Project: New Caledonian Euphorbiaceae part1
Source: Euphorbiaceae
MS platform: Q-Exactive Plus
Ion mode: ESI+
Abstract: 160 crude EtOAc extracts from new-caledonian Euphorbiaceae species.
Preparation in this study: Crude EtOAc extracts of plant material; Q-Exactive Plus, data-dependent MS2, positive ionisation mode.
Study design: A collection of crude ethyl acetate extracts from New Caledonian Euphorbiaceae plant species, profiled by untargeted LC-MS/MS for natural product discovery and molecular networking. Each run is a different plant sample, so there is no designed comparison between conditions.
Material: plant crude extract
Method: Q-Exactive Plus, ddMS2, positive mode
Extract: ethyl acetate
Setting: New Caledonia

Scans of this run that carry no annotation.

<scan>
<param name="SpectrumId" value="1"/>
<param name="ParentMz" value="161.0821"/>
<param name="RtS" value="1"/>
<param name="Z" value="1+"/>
<mz>54.0345 66.0345 67.0297 68.0501 69.0454 79.0295 92.0499 93.0451 95.0606 96.0447 107.0604 111.0557 119.0606 120.0557 121.0640 134.0716 161.0821</mz>
<intensity>12 2 4 33 3 10 6 60 20 23 4 4 20 75 27 19 100</intensity>
</scan>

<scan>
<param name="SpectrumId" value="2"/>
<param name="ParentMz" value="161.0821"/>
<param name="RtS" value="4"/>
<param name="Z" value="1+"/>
<mz>54.0345 57.0453 64.0314 67.0298 68.0500 79.0296 86.1013 92.0499 93.0451 95.0609 96.0446 96.9293 96.9391 105.1087 108.0563 111.0557 119.0604 120.0558 121.0634 134.0714 136.0499 150.8571 161.0823</mz>
<intensity>7 4 4 3 32 9 4 8 64 16 25 3 3 4 6 6 23 94 25 22 4 4 100</intensity>
</scan>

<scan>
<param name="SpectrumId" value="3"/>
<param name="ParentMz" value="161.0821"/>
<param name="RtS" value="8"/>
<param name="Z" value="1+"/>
<mz>54.0344 67.0297 68.0501 69.0452 79.0295 92.0497 93.0451 94.0406 95.0607 96.0448 108.0561 111.0552 119.0605 120.0558 121.0639 134.0712 161.0822</mz>
<intensity>12 4 33 12 11 13 61 3 18 24 5 5 19 76 20 18 100</intensity>
</scan>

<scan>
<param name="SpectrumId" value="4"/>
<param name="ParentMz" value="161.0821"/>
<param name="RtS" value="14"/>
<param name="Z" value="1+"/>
<mz>54.0344 58.0337 62.9653 67.0299 68.0501 69.0454 79.0296 92.0500 93.0452 94.0404 95.0607 96.0446 107.0605 108.0559 111.0557 119.0602 120.0558 121.0640 134.0715 161.0824</mz>
<intensity>14 3 3 5 39 7 16 5 66 3 20 23 3 4 4 22 100 23 21 100</intensity>
</scan>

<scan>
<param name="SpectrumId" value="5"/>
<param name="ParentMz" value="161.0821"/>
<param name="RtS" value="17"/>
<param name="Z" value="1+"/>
<mz>54.0345 68.0500 69.0452 79.0296 81.9861 93.0451 95.0610 96.0446 105.0449 108.0551 119.0603 119.0870 120.0557 121.0633 134.0712 161.0822</mz>
<intensity>7 34 10 6 5 65 17 27 5 5 17 5 89 27 20 100</intensity>
</scan>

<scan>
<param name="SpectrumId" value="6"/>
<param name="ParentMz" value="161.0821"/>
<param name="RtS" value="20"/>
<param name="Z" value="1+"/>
<mz>54.0345 67.0295 68.0500 69.0451 79.0295 88.1155 92.0499 93.0451 95.0603 96.0447 107.0605 108.0561 111.0555 119.0604 120.0557 121.0640 134.0710 144.0557 161.0821</mz>
<intensity>11 5 31 3 5 3 7 62 20 26 4 4 4 18 78 30 19 3 100</intensity>
</scan>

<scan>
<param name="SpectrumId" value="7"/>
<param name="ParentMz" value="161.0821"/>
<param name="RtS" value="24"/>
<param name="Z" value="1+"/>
<mz>54.0346 58.9722 67.0297 68.0501 69.0452 79.0295 92.0499 93.0452 94.0407 94.0530 95.0607 96.0447 101.0266 107.0609 108.0556 111.0557 119.0607 120.0558 121.0637 129.9202 134.0716 144.0555 161.0822</mz>
<intensity>19 3 5 27 4 7 4 57 4 5 24 20 4 5 6 7 19 85 19 3 21 4 100</intensity>
</scan>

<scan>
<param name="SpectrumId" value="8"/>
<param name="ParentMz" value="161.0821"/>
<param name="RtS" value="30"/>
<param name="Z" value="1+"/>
<mz>54.0345 60.9148 66.0345 67.0297 68.0216 68.0500 69.0453 79.0295 87.9224 92.0499 93.0451 94.0402 95.0607 96.0447 107.0602 108.0560 111.0555 117.0186 119.0605 120.0558 121.0641 134.0712 154.0191 161.0821</mz>
<intensity>9 2 3 5 2 40 5 12 3 13 67 3 23 19 3 5 11 2 20 82 21 21 3 100</intensity>
</scan>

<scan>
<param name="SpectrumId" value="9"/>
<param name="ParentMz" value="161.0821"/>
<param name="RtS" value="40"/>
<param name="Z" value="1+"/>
<mz>54.0345 67.0296 68.0500 79.0294 93.0451 95.0606 96.0446 107.0606 119.0606 120.0557 121.0632 134.0709 141.9319 161.0822</mz>
<intensity>8 9 37 8 67 11 31 5 26 72 24 11 5 100</intensity>
</scan>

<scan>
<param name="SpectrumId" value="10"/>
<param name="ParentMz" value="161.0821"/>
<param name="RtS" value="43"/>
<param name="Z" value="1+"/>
<mz>54.0345 67.0298 68.0501 69.0455 79.0296 92.0499 93.0451 95.0608 96.0446 107.0608 111.0558 119.0603 120.0558 121.0642 134.0712 161.0820</mz>
<intensity>19 8 47 5 10 7 69 27 27 7 17 22 91 32 23 100</intensity>
</scan>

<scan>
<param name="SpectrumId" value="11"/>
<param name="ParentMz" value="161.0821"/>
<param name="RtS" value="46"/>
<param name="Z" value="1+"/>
<mz>52.0188 54.0344 66.0344 67.0295 68.0501 69.0453 79.0296 80.0497 92.0499 93.0452 95.0608 96.0447 102.0671 108.0556 108.8458 111.0554 119.0605 120.0558 121.0633 134.0713 161.0822</mz>
<intensity>4 10 5 5 41 8 6 4 8 74 23 24 4 5 4 5 19 91 26 23 100</intensity>
</scan>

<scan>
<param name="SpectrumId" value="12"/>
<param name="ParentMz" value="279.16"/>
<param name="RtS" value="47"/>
<mz>50.4036 54.2134 64.1672 65.3367 65.5809 69.7395 90.7238 111.8510 149.0235 244.5087</mz>
<intensity>6 5 5 30 6 6 7 6 100 8</intensity>
</scan>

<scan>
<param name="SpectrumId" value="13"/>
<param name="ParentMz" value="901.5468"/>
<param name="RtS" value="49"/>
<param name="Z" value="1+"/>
<mz>69.0705 83.0860 97.1015 471.2175 473.1916 499.2126 500.2108 501.2384 516.2158 517.2233 518.2281 527.2081 529.2234 530.2265 535.2347 545.2183 546.2214 555.2021 556.2043 561.2123 562.2180 563.2285 564.2350 573.2129 574.2163 577.2437 605.2391 606.2421</mz>
<intensity>4 3 2 3 4 24 5 4 2 23 7 5 24 6 5 100 24 8 2 2 3 5 2 27 7 2 13 3</intensity>
</scan>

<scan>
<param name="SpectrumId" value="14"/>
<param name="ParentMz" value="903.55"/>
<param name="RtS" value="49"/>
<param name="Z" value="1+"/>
<mz>69.0704 474.1959 499.2120 500.2170 501.2265 502.2382 517.2231 518.2269 519.2302 528.2103 529.2219 530.2264 531.2318 535.2356 536.2382 545.2181 546.2213 547.2241 555.2047 556.2058 563.2271 564.2302 573.2127 574.2160 575.2186 605.2407 606.2419 607.2459</mz>
<intensity>6 5 17 26 9 5 14 22 7 6 15 22 9 4 7 55 100 32 4 8 4 4 15 26 10 6 14 5</intensity>
</scan>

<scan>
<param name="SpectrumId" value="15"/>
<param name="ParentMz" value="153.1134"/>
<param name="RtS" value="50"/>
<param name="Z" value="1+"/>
<mz>68.9433 70.9424 71.9298 71.9407 72.9376 89.9400 90.9481 107.9503 110.0463 111.0304 111.9685 112.0872 112.9560 112.9669 113.9639 130.9664 136.0868 148.9769 153.1133</mz>
<intensity>2 3 52 13 26 3 9 2 3 3 6 6 5 14 3 68 2 100 7</intensity>
</scan>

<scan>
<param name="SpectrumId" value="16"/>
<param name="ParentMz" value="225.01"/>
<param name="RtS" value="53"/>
<mz>55.9351 61.0113 62.0191 63.0225 64.0149 71.9299 72.9377 87.9069 89.9404 90.9481 105.9173 118.9251 134.9197 134.9563 136.9356 137.0117 146.9960 150.9510 151.9591 155.0222 155.9745 165.0066 166.0076 168.9616 178.9451 179.9545 183.0172 196.9564</mz>
<intensity>12 25 100 5 9 17 9 4 3 12 6 8 3 6 5 21 8 9 6 9 5 76 10 4 5 7 12 5</intensity>
</scan>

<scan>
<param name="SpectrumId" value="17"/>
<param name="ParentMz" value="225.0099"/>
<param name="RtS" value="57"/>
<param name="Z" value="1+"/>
<mz>55.9351 61.0113 62.0191 63.0224 64.0149 71.9299 72.9376 78.0139 87.9067 89.9403 90.9481 105.9171 118.9249 134.9560 136.9357 137.0117 146.9958 150.9509 151.9590 155.0222 155.9743 165.0066 166.0077 168.9614 178.9452 179.9546 183.0171 196.9562</mz>
<intensity>10 20 100 4 9 14 10 3 4 4 12 5 8 5 5 24 13 6 7 10 4 94 11 3 5 7 16 4</intensity>
</scan>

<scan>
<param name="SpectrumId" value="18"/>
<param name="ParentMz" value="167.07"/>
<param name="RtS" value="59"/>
<mz>61.0113 62.0191 62.9905 71.9298 72.9376 78.0139 79.0217 89.9402 90.9480 102.9479 114.9864 116.9094 123.0441 123.9919 124.0521 124.9898 134.9197 134.9559 139.0002 141.0159 142.9668 143.9672 149.0228 150.9508 152.0463 152.9302 157.0108 167.0701</mz>
<intensity>9 3 6 4 3 11 22 3 8 2 3 7 7 2 3 2 42 4 3 3 8 4 2 6 3 15 22 100</intensity>
</scan>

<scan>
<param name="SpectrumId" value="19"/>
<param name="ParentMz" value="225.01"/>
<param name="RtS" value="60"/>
<mz>55.9351 61.0113 62.0191 63.0222 64.0149 71.9299 72.9377 89.9402 90.9481 105.9174 118.9248 119.0016 134.9563 136.9354 137.0117 138.0122 146.9957 150.9513 151.9595 155.0221 155.9744 165.0066 166.0076 178.9452 179.9534 183.0172 184.0182 196.9565</mz>
<intensity>11 17 100 4 9 18 8 4 13 7 6 3 5 4 25 3 12 7 6 11 5 94 13 5 4 15 3 4</intensity>
</scan>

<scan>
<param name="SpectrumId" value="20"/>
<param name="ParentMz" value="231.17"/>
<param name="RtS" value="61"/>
<mz>55.0549 83.0495 85.9801 96.0811 101.0600 114.0915 115.0948 131.1179 213.1595 214.1437</mz>
<intensity>5 3 12 2 4 100 5 19 12 6</intensity>
</scan>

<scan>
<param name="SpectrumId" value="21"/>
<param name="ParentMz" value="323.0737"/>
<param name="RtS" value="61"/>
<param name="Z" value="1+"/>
<mz>61.0112 62.0188 79.0219 89.0614 151.9964 161.0206 166.9393 185.0421 197.9100 228.9278 230.9082 245.9315 246.9387 263.9421 323.0758</mz>
<intensity>9 10 7 6 6 41 6 100 9 52 21 39 65 57 11</intensity>
</scan>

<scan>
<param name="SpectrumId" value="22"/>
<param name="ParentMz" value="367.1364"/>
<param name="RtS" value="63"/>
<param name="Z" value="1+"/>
<mz>76.9379 250.7814 260.3118 349.1255 367.1363</mz>
<intensity>2 2 2 33 100</intensity>
</scan>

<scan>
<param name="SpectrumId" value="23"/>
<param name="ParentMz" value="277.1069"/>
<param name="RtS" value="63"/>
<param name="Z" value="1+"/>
<mz>105.0701 117.0700 119.0858 121.0651 131.0856 133.1009 142.0776 143.0853 145.0647 145.1011 147.0802 149.0962 154.0776 157.1008 158.0727 159.0804 159.1169 161.0958 169.1011 173.0958 175.1117 185.0958 187.0752 187.1117 189.0913 201.0909 203.1066 213.0907</mz>
<intensity>49 28 38 30 43 34 32 20 41 97 61 20 23 56 19 61 38 53 46 40 32 100 21 40 35 24 32 40</intensity>
</scan>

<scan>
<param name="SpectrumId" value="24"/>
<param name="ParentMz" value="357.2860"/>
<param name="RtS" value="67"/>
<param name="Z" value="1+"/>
<mz>61.0111 96.0811 113.1074 114.0915 131.1179 209.1648 226.1910 227.1752 228.1780 244.2018 245.2039 322.2487 339.2766 340.2586 341.2620 357.2857</mz>
<intensity>4 15 5 90 31 22 9 100 7 49 5 9 11 33 5 46</intensity>
</scan>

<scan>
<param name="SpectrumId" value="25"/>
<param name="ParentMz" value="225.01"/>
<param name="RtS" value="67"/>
<mz>55.9351 61.0113 62.0191 63.0225 64.0149 64.9773 71.9298 72.9377 87.9069 90.9480 105.9174 114.0915 118.9250 119.0012 134.9564 136.9355 137.0117 138.0125 146.9956 150.9507 151.9588 155.0223 155.9745 165.0066 166.0078 178.9462 179.9542 183.0172</mz>
<intensity>9 12 85 4 8 6 14 7 4 10 4 4 5 3 6 5 31 4 11 6 5 14 4 100 14 5 3 13</intensity>
</scan>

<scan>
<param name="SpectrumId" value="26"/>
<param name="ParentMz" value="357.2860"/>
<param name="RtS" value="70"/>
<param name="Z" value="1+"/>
<mz>61.0112 96.0811 112.8942 114.0916 131.1174 209.1648 226.1912 227.1754 228.1341 228.1795 236.9900 244.2020 268.8867 322.2470 339.2756 340.2580 357.2865</mz>
<intensity>8 8 3 100 30 17 7 87 5 6 6 53 6 6 9 29 40</intensity>
</scan>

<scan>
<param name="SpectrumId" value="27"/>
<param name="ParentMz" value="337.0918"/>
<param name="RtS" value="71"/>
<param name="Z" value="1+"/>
<mz>131.0490 173.0592 187.0389 189.0548 191.0701 193.0853 197.0599 203.0712 204.0416 205.0863 215.0695 217.0493 217.0856 218.0569 219.0649 225.8853 229.0853 231.0285 231.0639 232.0714 235.0599 243.0648 245.0439 247.0961 260.0677 262.0478 275.0909 277.0698</mz>
<intensity>42 9 71 21 100 9 29 10 51 10 39 11 12 20 38 18 12 11 10 9 10 11 34 20 62 32 19 61</intensity>
</scan>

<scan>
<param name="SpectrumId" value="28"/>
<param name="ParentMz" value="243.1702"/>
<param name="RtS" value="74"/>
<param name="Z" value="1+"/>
<mz>67.0548 84.9601 85.0652 113.0598 114.0914 115.0948 131.1178 197.0596 208.1331</mz>
<intensity>3 2 33 25 100 5 14 3 3</intensity>
</scan>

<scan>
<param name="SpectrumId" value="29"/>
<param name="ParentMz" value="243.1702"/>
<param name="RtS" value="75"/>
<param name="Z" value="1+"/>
<mz>85.0652 86.0685 113.0599 114.0636 114.0915 115.0949 131.1179 208.1331</mz>
<intensity>43 5 27 4 100 14 14 3</intensity>
</scan>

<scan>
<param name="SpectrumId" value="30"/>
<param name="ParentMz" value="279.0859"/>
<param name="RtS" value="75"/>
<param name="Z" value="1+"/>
<mz>55.0184 61.0112 123.0443 133.0651 145.0648 147.0440 148.0471 149.0233 157.0644 159.0441 159.0796 161.0599 169.0648 171.0439 171.0804 173.0596 175.0390 175.0749 177.0552 185.0589 187.0753 189.0546 191.0703 197.0594 201.0547 215.0702 219.0657 233.0812</mz>
<intensity>6 16 35 14 50 100 6 94 6 5 8 27 7 14 6 73 5 7 6 22 21 8 5 21 32 32 34 6</intensity>
</scan>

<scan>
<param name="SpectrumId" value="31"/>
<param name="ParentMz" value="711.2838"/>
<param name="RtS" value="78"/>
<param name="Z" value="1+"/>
<mz>283.9805 343.9972 367.1364 368.1400</mz>
<intensity>2 8 100 14</intensity>
</scan>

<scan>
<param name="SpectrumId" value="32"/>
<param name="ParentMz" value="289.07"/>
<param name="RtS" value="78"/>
<mz>123.0442 124.0479 135.0440 139.0389 145.0283 151.0391 159.0443 163.0389 164.0424 187.0386 197.0594 205.0496 225.0553 245.0442</mz>
<intensity>100 5 2 37 4 6 3 35 3 5 2 7 3 4</intensity>
</scan>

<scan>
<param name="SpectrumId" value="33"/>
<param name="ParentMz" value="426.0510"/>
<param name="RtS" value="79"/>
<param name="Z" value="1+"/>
<mz>107.9082 123.0444 161.0596 163.0385 194.9735 212.9864 217.9900 222.9690 223.9766 223.9969 237.9555 241.9866 245.9847 246.9924 247.9960 259.0605 265.0038 314.9934 316.0017 334.0132 343.9977 344.0392 345.0011 391.8578</mz>
<intensity>2 4 3 4 3 3 4 6 48 3 49 27 3 100 5 5 15 22 15 9 81 3 17 2</intensity>
</scan>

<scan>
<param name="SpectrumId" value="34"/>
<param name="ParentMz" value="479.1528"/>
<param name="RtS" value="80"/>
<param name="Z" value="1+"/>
<mz>64.0695 64.0732 66.9211 98.1289 194.0372 361.7588 373.7873 479.1530</mz>
<intensity>22 7 2 2 2 2 2 100</intensity>
</scan>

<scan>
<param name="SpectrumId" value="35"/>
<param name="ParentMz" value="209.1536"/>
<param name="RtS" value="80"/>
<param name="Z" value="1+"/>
<mz>55.0550 81.0704 83.0496 83.0860 93.0704 95.0495 95.0860 97.0651 97.1016 107.0858 109.0651 109.1015 111.0805 121.1013 123.1168 125.0962 133.1010 149.0594 149.1325 151.1119 153.0907 163.1478 167.1430 177.0542 185.9645 191.1428 203.9383 209.1533</mz>
<intensity>49 12 100 36 13 21 10 12 9 28 31 26 15 66 15 21 14 10 10 28 13 11 70 12 12 12 36 28</intensity>
</scan>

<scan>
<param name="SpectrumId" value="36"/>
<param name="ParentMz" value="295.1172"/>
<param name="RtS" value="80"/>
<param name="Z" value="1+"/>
<mz>63.9692 95.0496 109.0649 123.0443 137.0597 145.0650 145.1011 147.0805 147.1167 149.0960 157.1013 159.1167 161.0959 163.0754 165.0910 175.1118 177.0910 185.0961 187.1116 189.0911 191.1067 203.1067 213.0913 219.1012 231.1014 234.9887 249.1127 295.1182</mz>
<intensity>21 31 19 34 33 26 21 16 25 18 44 36 28 29 46 100 24 53 42 31 23 97 26 22 100 46 19 24</intensity>
</scan>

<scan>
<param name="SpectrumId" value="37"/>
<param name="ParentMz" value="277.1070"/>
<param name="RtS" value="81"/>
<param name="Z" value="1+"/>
<mz>95.0494 97.0650 105.0703 109.0650 123.0441 131.0858 133.1012 135.0439 137.0596 145.0649 145.1009 147.0803 147.1165 151.0388 157.1008 159.0803 159.1169 161.0960 163.0755 175.1116 185.0960 187.1115 189.0908 203.1065 213.0908 231.1015 259.0974 277.1064</mz>
<intensity>33 22 22 23 33 21 23 20 54 31 26 37 21 39 52 31 34 49 20 58 84 70 41 100 53 96 21 60</intensity>
</scan>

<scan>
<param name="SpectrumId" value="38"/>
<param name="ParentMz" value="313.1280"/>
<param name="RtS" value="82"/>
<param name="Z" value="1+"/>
<mz>59.0497 95.0495 109.0652 119.0858 121.0650 123.0443 125.0598 137.0595 145.1012 147.0805 153.0550 161.0960 163.0746 165.0911 173.0967 175.1118 185.0959 187.1114 191.0702 203.1064 213.0921 219.0648 231.1017 249.1123 259.0970 277.1077 295.1176 313.1278</mz>
<intensity>26 27 15 31 15 12 14 13 25 47 12 30 14 27 13 35 25 25 14 50 21 27 59 25 27 58 100 26</intensity>
</scan>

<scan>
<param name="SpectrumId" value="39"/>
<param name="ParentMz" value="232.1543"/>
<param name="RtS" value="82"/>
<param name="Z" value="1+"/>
<mz>55.0549 64.0910 69.0705 83.0496 96.0812 101.0600 114.0915 115.0756 115.0950 132.1019 185.0964 214.1436 215.1470</mz>
<intensity>5 2 4 5 5 6 100 3 5 18 4 27 3</intensity>
</scan>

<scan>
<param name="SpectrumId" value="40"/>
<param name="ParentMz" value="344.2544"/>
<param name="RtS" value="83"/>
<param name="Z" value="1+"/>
<mz>89.0601 96.0811 114.0915 115.0949 131.1179 214.1436 227.1752 228.1592 228.1796 244.2019 326.2436 327.2259</mz>
<intensity>6 6 100 4 19 4 34 13 3 13 13 11</intensity>
</scan>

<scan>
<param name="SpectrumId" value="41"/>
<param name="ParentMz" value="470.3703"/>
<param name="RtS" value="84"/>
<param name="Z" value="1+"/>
<mz>69.0704 96.0810 113.1075 114.0915 115.0949 131.1180 209.1647 210.1666 226.1912 227.1754 227.1976 228.1594 228.1789 244.2020 245.2058 322.2487 323.2520 339.2742 340.2589 341.2603 357.2857 358.2889 435.3336 452.3584 453.3441 454.3459 470.3700</mz>
<intensity>3 22 7 100 2 20 43 4 19 89 3 16 5 46 2 37 6 14 38 6 58 9 6 19 28 7 58</intensity>
</scan>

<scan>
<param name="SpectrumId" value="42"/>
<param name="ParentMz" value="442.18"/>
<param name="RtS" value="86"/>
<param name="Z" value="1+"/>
<mz>55.0210 61.9847 63.0779 71.0644 81.0315 82.0392 83.0109 84.0187 95.0107 96.0186 112.0134 113.0212 126.0288 185.0420 201.0367 202.0442 203.0529 204.0754 205.0822 243.0835 259.0784 277.1537 279.1205 280.1220 442.1765</mz>
<intensity>2 2 2 2 2 3 2 3 8 3 10 20 4 21 9 7 11 25 10 2 13 2 17 2 100</intensity>
</scan>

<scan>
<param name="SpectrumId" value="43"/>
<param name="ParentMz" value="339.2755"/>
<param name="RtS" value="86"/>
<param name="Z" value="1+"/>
<mz>69.0703 96.0811 113.1075 114.0914 115.0950 131.1177 203.0338 209.1646 226.1909 227.1751 322.2480 339.2751</mz>
<intensity>1 11 2 27 1 2 1 3 3 10 1 100</intensity>
</scan>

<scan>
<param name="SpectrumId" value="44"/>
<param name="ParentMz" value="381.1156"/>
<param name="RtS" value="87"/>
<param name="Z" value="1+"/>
<mz>266.1847 287.0887 288.0926 319.1149 320.1187 337.1255 353.1205 363.1045 381.1155</mz>
<intensity>5 100 10 33 4 4 4 3 45</intensity>
</scan>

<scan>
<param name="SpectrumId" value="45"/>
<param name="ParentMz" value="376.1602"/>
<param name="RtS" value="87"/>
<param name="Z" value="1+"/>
<mz>109.0650 137.0597 145.0495 149.0597 149.0960 151.1114 155.0701 161.0959 163.0754 165.0543 173.0958 175.0752 179.1065 181.1219 189.0908 191.1062 193.0859 207.1015 217.0859 221.1169 231.1015 235.0964 245.0804 249.1118 263.0913 281.1018 295.1175 296.1200</mz>
<intensity>21 23 91 9 13 13 67 10 13 16 10 20 13 10 20 11 13 40 26 12 9 19 12 13 23 9 100 11</intensity>
</scan>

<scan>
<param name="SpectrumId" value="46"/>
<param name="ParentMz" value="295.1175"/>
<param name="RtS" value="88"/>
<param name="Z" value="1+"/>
<mz>105.0700 121.0650 133.1009 135.0804 139.0754 145.1010 147.0802 151.1116 152.1149 161.0960 163.0754 165.0546 165.0908 173.0960 175.0753 175.1116 179.0702 179.1064 181.1222 183.0649 189.0909 203.1067 207.0684 207.1015 221.1170 225.1114 234.9879 295.1174</mz>
<intensity>7 10 7 11 43 9 9 93 8 14 9 100 15 8 13 13 11 20 25 8 26 11 7 76 20 7 12 34</intensity>
</scan>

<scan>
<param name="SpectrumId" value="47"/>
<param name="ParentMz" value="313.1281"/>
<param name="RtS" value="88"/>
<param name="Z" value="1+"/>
<mz>105.0700 109.0647 121.0650 135.0802 139.0753 145.1011 149.0961 161.0601 161.0960 163.0753 163.1116 173.0962 175.0751 177.0549 177.0910 177.1270 179.1063 180.1144 189.0908 191.0704 191.1063 201.0910 203.1060 205.1219 207.1013 217.0859 219.1016 231.1018</mz>
<intensity>27 26 31 39 31 65 37 27 39 94 52 78 31 36 27 30 54 70 77 39 90 27 33 33 46 58 100 29</intensity>
</scan>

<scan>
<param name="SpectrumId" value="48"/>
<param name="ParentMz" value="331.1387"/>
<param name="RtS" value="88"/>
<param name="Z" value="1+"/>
<mz>109.0650 127.0390 133.1012 137.0596 139.0753 145.0495 147.0804 149.0596 149.0956 151.1115 155.0705 161.0961 163.0750 165.0543 165.0917 175.0750 177.0906 179.1061 189.0907 193.0857 199.0751 207.1013 217.0858 221.0803 221.1169 231.1010 235.0964 295.1175</mz>
<intensity>56 21 15 34 16 100 22 15 17 37 42 32 21 35 22 48 19 24 48 25 16 50 30 17 17 17 15 26</intensity>
</scan>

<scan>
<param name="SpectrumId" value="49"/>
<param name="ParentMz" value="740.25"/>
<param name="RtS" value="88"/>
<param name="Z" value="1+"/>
<mz>63.9908 287.0887 288.0919 301.1050 319.1152 320.1179 337.1256 353.1193 363.1055 381.1155 382.1189 383.1223</mz>
<intensity>7 49 10 3 25 8 5 2 3 100 29 2</intensity>
</scan>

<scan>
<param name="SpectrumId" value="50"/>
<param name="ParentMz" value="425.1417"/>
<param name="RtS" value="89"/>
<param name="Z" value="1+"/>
<mz>52.6763 62.6514 64.1184 64.1221 95.5738 103.2899 161.0595 248.4494 293.0992 425.1404</mz>
<intensity>2 2 10 13 2 2 3 2 9 100</intensity>
</scan>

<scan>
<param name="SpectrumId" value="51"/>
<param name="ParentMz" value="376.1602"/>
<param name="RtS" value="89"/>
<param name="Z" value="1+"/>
<mz>109.0650 137.0597 145.0495 146.0529 149.0961 151.1118 155.0701 161.0960 163.0755 165.0544 175.0754 179.1068 180.1137 181.1219 189.0913 191.0701 193.0860 207.1014 217.0860 221.1174 235.0963 249.1125 263.0916 281.1019 295.1175 296.1205 313.1265 319.1359</mz>
<intensity>26 28 100 11 16 19 73 15 15 18 17 15 11 16 21 12 18 40 27 12 22 18 27 10 96 29 7 14</intensity>
</scan>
